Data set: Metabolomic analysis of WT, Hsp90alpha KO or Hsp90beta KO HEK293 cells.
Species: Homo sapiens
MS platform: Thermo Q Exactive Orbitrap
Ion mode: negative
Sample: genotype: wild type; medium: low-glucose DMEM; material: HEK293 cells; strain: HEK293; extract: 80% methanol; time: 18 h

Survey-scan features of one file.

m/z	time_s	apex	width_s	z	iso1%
624.144	654	1.4e5	9	-	-
461.141	654	1.3e5	12	-	-
70.470	654	1.3e5	8	-	-
245.054	654	9.4e4	11	-	-
260.125	654	9.3e4	8	-	-
258.006	654	8.2e4	13	-	-
184.151	654	7.9e4	6	-	-
332.351	654	7.5e4	6	-	-
153.959	654	6.5e4	6	-	-
748.177	654	5.9e4	7	-	-
208.036	654	5.3e4	18	-	-
807.218	654	5.2e4	6	-	-
565.101	654	5.2e4	9	-	-
168.037	655	3.9e5	12	-	-
198.061	655	2.5e5	20	-	-
183.006	655	1.2e5	15	-	-
95.961	655	1.0e5	11	-	-
250.103	655	9.2e4	13	-	-
425.162	655	8.9e4	9	-	-
169.062	655	8.4e4	26	-	-
167.985	655	8.1e4	7	-	-
158.127	655	7.7e4	29	-	-
168.066	655	7.2e4	19	-	-
150.002	655	7.1e4	22	-	-
164.035	655	7.0e4	33	-	-
139.051	655	6.3e4	23	-	-
139.040	655	5.9e4	34	-	-
177.092	655	5.9e4	6	-	-
126.056	655	5.5e4	13	-	-
803.224	656	4.0e5	11	1	29
767.247	656	2.4e5	12	1	40
287.101	656	1.7e5	12	-	-
171.020	656	1.6e5	38	-	-
441.072	656	1.5e5	11	-	-
116.972	656	1.4e5	51	-	-
988.298	656	1.2e5	11	-	-
950.322	656	1.0e5	8	-	-
182.059	656	9.8e4	9	-	-
199.064	656	8.6e4	12	-	-
154.051	656	8.2e4	9	-	-
